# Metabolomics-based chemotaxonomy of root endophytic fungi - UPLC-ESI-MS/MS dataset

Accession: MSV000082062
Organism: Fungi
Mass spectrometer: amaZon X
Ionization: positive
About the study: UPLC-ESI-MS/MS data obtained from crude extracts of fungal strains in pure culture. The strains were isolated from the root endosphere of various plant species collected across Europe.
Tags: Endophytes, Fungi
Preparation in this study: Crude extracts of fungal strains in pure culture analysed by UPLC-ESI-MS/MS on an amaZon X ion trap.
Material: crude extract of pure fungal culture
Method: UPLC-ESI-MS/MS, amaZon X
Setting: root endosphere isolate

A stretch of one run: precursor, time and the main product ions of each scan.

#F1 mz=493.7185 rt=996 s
m/e Int.
223.046 2
269.094 11
270.109 2
381.225 100
382.232 22
477.440 3

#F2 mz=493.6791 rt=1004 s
m/e Int.
243.063 2
249.053 3
256.233 4
257.057 3
266.107 5
269.133 11
270.274 3
335.133 3
381.227 100
382.214 23
383.293 3
395.149 2
430.199 4
437.213 3
449.310 3
451.930 2
456.390 3
462.443 3
463.358 3
474.160 5
475.426 9
476.453 14

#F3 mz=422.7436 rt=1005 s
m/e Int.
120.143 3
134.116 41
135.052 5
148.105 12
170.104 3
195.111 3
210.162 3
239.116 3
294.133 2
296.191 16
297.157 3
322.250 9
323.238 4
336.231 100
337.234 43
338.258 8
350.221 8
351.276 3
377.235 3

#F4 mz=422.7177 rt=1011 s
m/e Int.
134.084 24
135.119 2
148.091 13
296.204 7
322.272 10
323.182 3
336.231 100
337.254 36
338.237 5
350.243 11
351.275 4

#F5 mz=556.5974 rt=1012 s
m/e Int.
259.238 14
276.246 100
277.209 17
283.168 15
294.238 14
301.125 8
312.185 6
327.124 7
348.125 6
371.137 24
376.317 8
396.989 7
441.349 7
475.235 6
524.224 6
526.408 15
527.422 8
528.355 6
537.462 30
538.477 58
539.338 27
540.506 8

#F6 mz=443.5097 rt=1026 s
m/e Int.
203.025 16
222.148 21
228.189 22
242.152 17
261.065 100
279.166 21
287.086 16
298.151 16
315.137 16
329.084 20
361.270 18
374.214 20
378.710 28
396.147 18
397.094 28
399.114 22
423.385 33
424.011 21
424.216 27
425.273 39
426.433 19
426.981 30

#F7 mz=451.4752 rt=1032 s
m/e Int.
190.126 3
195.145 4
237.130 3
241.159 6
251.204 4
255.189 5
269.202 5
283.171 5
293.239 4
297.213 7
306.208 5
311.247 6
321.313 3
322.252 5
325.215 4
339.237 7
363.313 4
381.346 3
415.382 10
416.391 10
433.405 100
434.403 22

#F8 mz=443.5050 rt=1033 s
m/e Int.
159.053 16
213.091 19
217.072 15
231.001 14
252.094 16
261.055 100
270.253 18
315.086 41
330.140 21
336.240 16
344.058 17
385.445 15
392.709 17
397.245 17
400.446 17
407.193 16
410.283 19
412.127 14
415.119 14
424.354 15
425.215 29
426.302 25

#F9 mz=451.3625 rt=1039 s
m/e Int.
134.082 27
190.146 49
191.173 17
210.089 12
251.233 10
255.150 9
266.136 8
269.176 9
279.228 9
306.252 24
307.195 7
321.288 6
322.221 64
323.216 14
338.266 12
367.242 7
378.347 10
379.264 11
401.490 8
415.509 10
433.376 100
434.407 30

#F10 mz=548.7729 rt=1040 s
m/e Int.
227.123 5
259.162 35
272.271 26
273.129 6
276.266 36
277.237 19
343.189 6
368.257 25
377.167 7
393.132 9
462.378 10
463.335 9
465.146 8
502.300 5
503.293 20
504.090 7
518.421 14
529.314 6
529.659 5
530.460 100
531.386 34
532.312 8

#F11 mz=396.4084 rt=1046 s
m/e Int.
130.150 53
131.113 5
134.046 6
200.119 5
214.113 4
251.146 3
284.318 12
311.154 2
323.175 5
324.231 3
340.330 100
341.330 22
342.394 2
377.210 5
378.222 2
394.322 5

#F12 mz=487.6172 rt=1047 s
m/e Int.
149.075 24
163.125 22
175.113 19
188.116 14
203.218 28
216.940 20
219.057 15
221.116 14
246.178 20
305.139 100
332.334 19
340.209 24
345.267 20
429.199 15
437.393 41
438.386 21
441.205 14
443.367 15
445.103 19
452.712 17
469.118 26
470.356 26

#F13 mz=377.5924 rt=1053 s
m/e Int.
155.107 5
183.106 11
185.112 7
197.056 6
199.128 7
209.114 6
213.113 8
227.139 8
237.158 7
251.146 39
252.151 12
253.158 21
254.101 7
265.172 5
269.216 5
283.208 19
293.172 100
294.197 24
297.206 10
307.182 18
309.227 5
335.265 7

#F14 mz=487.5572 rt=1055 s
m/e Int.
157.165 40
160.964 35
162.917 42
174.023 33
188.929 56
191.135 70
198.050 32
216.209 32
235.178 40
250.098 40
261.135 31
287.159 41
305.205 34
318.834 50
437.349 49
439.364 41
440.234 34
441.333 100
468.055 32
469.357 55
470.391 58
471.286 89

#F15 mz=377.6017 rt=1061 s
m/e Int.
155.079 7
157.093 6
183.061 11
197.068 7
199.094 4
211.156 5
213.105 9
225.125 5
227.112 6
251.121 38
252.128 14
253.138 17
269.211 7
279.168 7
283.183 17
284.224 4
293.166 100
294.174 20
295.222 7
297.200 12
307.174 21
335.194 5

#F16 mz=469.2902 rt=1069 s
m/e Int.
299.220 26
300.249 44
327.223 31
328.205 25
335.156 26
337.145 52
339.145 100
340.161 34
341.100 37
385.216 39
385.743 23
392.266 28
406.260 17
413.228 31
413.779 18
419.273 24
420.248 21
426.745 17
427.292 17
433.274 21
434.244 24
441.262 25

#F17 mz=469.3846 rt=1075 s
m/e Int.
300.233 22
300.709 26
327.152 23
328.205 36
331.288 25
335.163 42
337.096 88
339.104 100
385.232 27
392.232 24
399.210 28
406.253 21
406.727 18
413.250 19
419.293 20
420.303 32
427.251 33
432.749 22
433.258 31
434.247 22
440.801 27
441.341 19

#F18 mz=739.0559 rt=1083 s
m/e Int.
236.061 15
456.334 100
457.353 25
458.305 6
474.363 52
475.376 6
482.362 49
483.355 11
500.332 11
501.401 4
597.339 4
599.455 48
650.273 2
678.741 2
696.391 2
714.085 2
719.272 2
723.967 2
728.098 3

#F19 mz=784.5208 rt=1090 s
m/e Int.
385.134 42
502.234 71
530.262 49
599.497 98
601.529 62
639.239 43
652.244 38
703.347 42
708.978 39
722.481 71
724.273 42
738.269 84
748.245 42
750.183 75
759.030 84
764.609 66
764.996 47
765.876 100
775.090 38
776.118 46
777.491 44
778.909 45

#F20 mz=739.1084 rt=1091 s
m/e Int.
236.133 19
456.373 100
457.365 26
458.332 3
474.372 45
475.388 11
476.382 5
482.391 40
483.416 14
484.406 5
500.356 13
501.286 3
597.495 3
599.419 31
719.475 3

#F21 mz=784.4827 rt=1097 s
m/e Int.
313.084 55
522.320 53
599.466 100
601.512 60
653.681 60
686.335 70
691.678 52
724.553 62
742.714 55
746.351 80
754.584 61
762.394 80
763.434 68
763.761 69
764.312 55
764.481 68
765.460 53
765.755 65
767.262 80
772.408 86
774.509 84
781.522 60

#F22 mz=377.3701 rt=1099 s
m/e Int.
157.096 17
159.094 12
171.101 13
185.135 10
195.054 7
197.117 13
199.043 9
208.958 13
223.077 9
227.170 11
249.120 20
250.104 12
251.130 100
252.134 18
253.171 28
279.173 10
283.251 13
293.191 87
296.237 7
297.242 9
307.191 17
335.129 9

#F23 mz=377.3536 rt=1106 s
m/e Int.
155.055 9
157.105 36
159.083 18
171.143 23
183.092 13
195.135 10
197.097 16
209.050 12
213.164 9
223.137 10
225.097 9
227.178 9
249.118 28
250.126 16
251.138 100
252.095 21
253.227 18
283.136 15
293.203 58
297.136 10
307.162 19
332.847 8

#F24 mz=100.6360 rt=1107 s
m/e Int.
101.108 100

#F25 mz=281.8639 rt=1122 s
m/e Int.
151.190 9
163.189 11
180.020 54
182.803 6
198.102 8
205.069 10
219.756 7
220.032 10
223.139 6
231.024 100
232.054 9
235.053 6
247.226 37
249.053 10
252.853 6
254.025 13
256.013 9
257.769 13
258.812 10
262.987 12
263.201 7
272.888 9

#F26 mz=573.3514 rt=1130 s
m/e Int.
499.746 6
511.701 22
512.735 13
513.705 97
514.330 7
514.711 8
525.773 29
526.347 6
526.792 16
527.385 7
527.733 100
528.256 9
528.807 15
532.056 11
532.578 10
533.003 7
533.567 11
534.219 13
535.464 8
536.257 8
536.940 7
537.249 7

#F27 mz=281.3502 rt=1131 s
m/e Int.
123.154 7
148.964 8
177.119 7
180.021 42
191.170 6
220.083 11
221.017 6
221.961 5
231.019 100
232.059 12
245.057 7
247.224 33
248.947 5
252.727 6
258.750 5
259.179 7
260.944 13
263.112 14
264.817 6
265.178 18
278.000 7
278.762 7

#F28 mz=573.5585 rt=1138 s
m/e Int.
511.745 15
512.797 9
513.714 90
514.742 6
525.766 31
526.497 6
526.904 9
527.719 100
528.194 8
528.713 14
531.191 8
531.643 6
532.260 6
532.541 9
533.032 15
533.310 8
533.651 14
533.891 8
534.329 13
534.687 8
535.054 8
535.811 7

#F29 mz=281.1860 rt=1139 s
m/e Int.
149.056 11
153.090 10
177.071 12
179.982 67
181.039 19
181.969 10
204.957 15
216.017 11
218.912 24
219.057 11
219.991 21
231.065 100
243.143 13
245.229 14
247.215 38
248.982 30
258.941 9
260.846 12
261.202 23
263.171 29
265.113 10
278.889 20

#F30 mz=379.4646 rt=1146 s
m/e Int.
129.113 18
135.045 13
143.095 14
145.016 48
147.095 14
157.144 22
159.097 20
173.083 16
177.097 13
184.054 14
185.137 37
199.121 14
215.153 22
253.146 100
255.188 13
281.170 26
295.161 82
296.162 14
309.175 39
310.227 23
323.182 16
342.897 13

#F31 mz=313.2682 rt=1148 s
m/e Int.
109.105 68
121.106 20
123.134 85
137.070 34
149.119 18
161.070 29
173.118 18
179.084 18
191.141 21
201.056 34
219.028 38
237.196 35
237.928 37
243.834 19
257.117 100
269.756 73
279.084 25
279.928 30
289.688 48
290.936 32
291.916 43
294.140 21

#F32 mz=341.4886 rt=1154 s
m/e Int.
103.103 24
109.065 40
111.065 21
117.087 27
123.149 70
145.133 36
163.022 21
165.089 29
203.115 18
229.018 17
249.148 25
265.225 30
266.916 18
267.271 15
284.949 22
285.241 100
295.994 15
296.741 16
298.923 24
303.835 17
323.710 25
325.900 23

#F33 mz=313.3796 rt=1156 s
m/e Int.
103.143 18
109.099 100
121.064 32
123.145 42
125.137 30
136.152 14
137.059 14
149.050 14
237.142 29
239.135 39
251.963 14
257.240 68
269.787 28
284.089 15
285.179 19
285.784 14
288.721 15
289.705 35
291.734 32
292.061 19
294.897 13
296.805 18

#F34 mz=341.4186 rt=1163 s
m/e Int.
109.137 24
111.077 27
117.042 26
123.106 63
211.191 39
212.960 23
259.959 29
285.202 100
286.022 22
294.794 95
296.241 56
300.960 29
302.179 39
306.140 32
311.774 37
312.160 23
319.771 64
321.012 46
328.089 29
328.975 35
337.301 45
339.182 24
